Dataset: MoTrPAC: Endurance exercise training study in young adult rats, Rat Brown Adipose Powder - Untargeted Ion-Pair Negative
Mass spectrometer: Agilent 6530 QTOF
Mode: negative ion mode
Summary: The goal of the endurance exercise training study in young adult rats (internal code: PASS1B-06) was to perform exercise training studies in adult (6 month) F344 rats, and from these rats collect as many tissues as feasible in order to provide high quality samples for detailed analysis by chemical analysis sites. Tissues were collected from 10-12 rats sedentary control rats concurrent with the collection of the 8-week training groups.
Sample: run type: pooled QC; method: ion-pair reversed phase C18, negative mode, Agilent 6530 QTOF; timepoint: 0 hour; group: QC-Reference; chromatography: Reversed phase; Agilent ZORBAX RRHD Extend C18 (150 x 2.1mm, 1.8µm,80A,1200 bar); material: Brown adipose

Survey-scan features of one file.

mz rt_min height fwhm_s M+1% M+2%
552.988 6.82 2.6e3 13 - -
403.028 6.82 1.8e3 6 - -
457.003 6.83 7.0e3 6 19 -
391.037 6.83 6.6e3 4 - -
427.013 6.83 6.3e3 5 - -
499.053 6.83 6.2e3 6 - -
549.091 6.83 5.8e3 4 - -
323.028 6.83 5.4e3 5 - -
583.032 6.83 5.2e3 5 - -
561.052 6.83 4.8e3 5 - -
354.994 6.83 4.8e3 8 - -
267.046 6.83 4.1e3 9 - -
220.978 6.83 4.1e3 10 - -
475.073 6.83 4.0e3 6 - -
527.047 6.83 3.6e3 9 - -
571.072 6.83 3.3e3 5 - -
539.007 6.83 3.1e3 6 - -
503.004 6.83 2.9e3 6 - -
174.992 6.83 2.8e3 9 - -
162.997 6.83 2.5e3 6 - -
625.009 6.83 2.4e3 7 - -
497.032 6.83 2.1e3 10 - -
378.972 6.83 2.0e3 7 - -
567.016 6.83 1.9e3 5 - -
265.004 6.85 6.9e3 5 - -
300.985 6.85 6.7e3 9 - -
449.059 6.85 6.6e3 5 - -
619.111 6.85 6.5e3 4 - -
385.019 6.85 6.1e3 8 - -
467.023 6.85 5.2e3 10 - -
320.966 6.85 4.0e3 8 - -
284.989 6.85 4.0e3 5 - -
446.995 6.85 3.9e3 9 - -
549.024 6.85 3.7e3 9 - -
639.116 6.85 3.5e3 4 - -
366.994 6.85 3.4e3 6 - -
287.028 6.85 3.4e3 5 - -
448.994 6.85 3.3e3 6 - -
302.980 6.85 3.2e3 7 - -
434.348 6.85 2.9e3 5 - -
451.052 6.85 2.9e3 4 - -
587.026 6.85 2.8e3 5 - -
215.053 6.85 2.7e3 5 - -
371.009 6.85 2.7e3 5 - -
402.970 6.85 2.6e3 14 - -
419.020 6.85 2.5e3 4 - -
631.036 6.85 2.5e3 7 - -
552.105 6.85 2.5e3 4 - -
528.998 6.85 2.4e3 5 - -
368.987 6.85 2.4e3 7 - -
222.998 6.85 2.1e3 6 - -
382.988 6.87 5.2e3 10 - -
432.973 6.87 2.9e3 12 - -
509.022 6.87 2.6e3 12 - -
206.946 6.87 2.6e3 4 - -
361.002 6.87 2.0e3 13 - -
530.074 6.88 7.0e3 5 - -
574.098 6.88 5.0e3 4 - -
522.054 6.88 4.1e3 6 - -
476.070 6.88 3.8e3 7 - -
384.983 6.88 3.0e3 10 - -
344.031 6.88 2.9e3 13 - -
160.843 6.90 6.7e3 5 - -
100.934 6.90 6.2e3 21 - -
361.997 6.90 4.9e3 7 - -
1002.154 6.90 4.0e3 4 - -
184.823 6.90 3.3e3 4 - -
552.054 6.90 2.9e3 6 - -
351.050 6.90 2.6e3 5 - -
162.841 6.90 2.6e3 4 - -
1001.921 6.90 2.5e3 6 - -
326.989 6.90 2.4e3 8 - -
829.137 6.90 2.4e3 5 - -
363.992 6.90 2.3e3 6 - -
845.100 6.90 1.9e3 4 - -
598.044 6.90 1.8e3 5 - -
407.991 6.92 7.4e3 6 35 102
673.089 6.92 7.1e3 6 33 23
325.991 6.92 6.9e3 7 - -
432.044 6.92 6.4e3 8 20 -
629.115 6.92 5.7e3 7 28 -
344.058 6.92 4.8e3 4 - -
429.970 6.92 4.7e3 4 - -
679.106 6.92 4.4e3 5 - -
964.210 6.92 4.2e3 4 - -
431.964 6.92 4.2e3 6 - -
980.170 6.92 3.9e3 5 - -
958.186 6.92 3.6e3 5 - -
755.099 6.92 3.3e3 4 - -
999.924 6.92 3.2e3 6 - -
133.924 6.92 3.0e3 8 - -
986.191 6.92 3.0e3 4 - -
1024.137 6.92 2.8e3 4 - -
448.017 6.92 2.7e3 9 - -
514.047 6.92 2.3e3 8 - -
807.155 6.92 2.2e3 4 - -
458.036 6.92 2.0e3 9 - -
771.063 6.92 2.0e3 5 - -
695.072 6.92 1.9e3 4 - -
427.985 6.93 6.3e3 7 - -
165.895 6.93 5.4e3 5 - -
163.896 6.93 5.0e3 6 - -
383.981 6.93 4.3e3 10 - -
407.012 6.93 4.1e3 7 - -
338.066 6.93 2.8e3 8 - -
467.977 6.93 2.1e3 6 - -
462.002 6.93 1.9e3 9 - -
166.018 6.95 4.7e3 7 - -
413.036 6.95 4.3e3 7 - -
391.054 6.95 4.1e3 5 - -
590.031 6.95 2.7e3 8 - -
483.983 6.95 2.0e3 6 - -
480.021 6.95 1.9e3 10 - -
427.030 6.95 1.8e3 6 - -
394.960 6.97 2.6e3 68 - -
464.052 6.97 2.1e3 21 - -
489.023 6.97 2.1e3 11 - -
475.972 6.97 2.1e3 17 - -
461.960 6.97 1.9e3 7 - -
288.121 6.98 3.3e3 5 - -
399.979 6.98 3.0e3 21 - -
202.989 6.98 1.9e3 8 - -
326.985 6.98 1.9e3 26 - -
385.025 7.00 4.1e3 6 - -
618.929 7.00 1.8e3 6 - -
540.971 7.02 4.4e3 17 - -
276.943 7.02 3.6e3 18 - -
372.959 7.02 3.4e3 9 - -
476.960 7.02 2.9e3 45 - -
574.955 7.02 2.9e3 22 - -
296.973 7.02 2.5e3 8 - -
412.929 7.02 2.4e3 22 - -
290.957 7.02 2.3e3 9 - -
410.936 7.02 1.9e3 25 - -
424.000 7.03 3.6e3 18 - -
356.991 7.03 2.5e3 8 - -
446.096 7.03 2.3e3 6 - -
454.961 7.03 2.2e3 9 - -
350.109 7.03 2.2e3 6 - -
210.929 7.03 2.2e3 11 - -
242.965 7.03 2.0e3 14 - -
402.975 7.03 1.9e3 20 - -
438.998 7.03 1.9e3 15 - -
192.960 7.03 1.8e3 25 - -
566.972 7.03 1.8e3 5 - -
536.960 7.03 1.8e3 9 - -
358.948 7.05 3.8e3 12 - -
576.931 7.05 2.7e3 8 - -
499.986 7.05 2.5e3 55 - -
534.925 7.05 2.3e3 8 - -
492.940 7.05 1.9e3 8 - -
604.968 7.07 2.8e3 8 - -
558.953 7.07 2.2e3 13 - -
510.932 7.07 2.2e3 22 - -
446.961 7.07 1.9e3 12 - -
378.905 7.07 1.9e3 7 - -
664.962 7.07 1.9e3 12 - -
506.997 7.07 1.8e3 9 - -
438.977 7.07 1.8e3 12 - -
378.975 7.07 1.7e3 15 - -
440.967 7.08 6.7e3 15 22 43
311.016 7.08 2.4e3 10 - -
236.948 7.08 2.2e3 20 - -
490.985 7.08 2.2e3 22 - -
296.901 7.08 2.2e3 24 - -
519.940 7.08 1.9e3 19 - -
237.950 7.08 1.8e3 20 - -
434.952 7.10 5.3e3 53 31 -
392.966 7.10 5.1e3 54 - -
282.958 7.10 3.3e3 16 - -
408.985 7.10 3.1e3 19 - -
229.012 7.10 2.9e3 17 - -
658.941 7.10 2.0e3 9 - -
370.934 7.10 2.0e3 9 - -
669.006 7.10 1.9e3 10 - -
618.918 7.10 1.8e3 15 - -
474.969 7.12 6.1e3 52 - -
598.959 7.12 4.8e3 52 33 59
334.978 7.12 4.4e3 26 - -
518.952 7.12 3.3e3 24 - -
562.978 7.12 2.9e3 15 - -
458.973 7.12 2.3e3 8 - -
700.935 7.12 2.1e3 9 - -
682.950 7.12 1.9e3 8 - -
497.003 7.12 1.8e3 11 - -
318.948 7.12 1.8e3 10 - -
476.142 7.12 1.7e3 20 - -
556.971 7.13 4.2e3 54 - -
616.930 7.13 2.6e3 15 - -
216.854 7.13 2.5e3 11 - -
374.931 7.13 2.5e3 18 - -
484.973 7.13 2.3e3 17 - -
364.965 7.13 2.0e3 15 - -
376.922 7.13 2.0e3 22 - -
456.935 7.13 2.0e3 13 - -
498.925 7.13 1.8e3 10 - -
580.987 7.15 6.6e3 18 - -
358.952 7.15 4.2e3 14 - -
218.007 7.15 3.9e3 54 - -
352.947 7.15 2.7e3 24 - -
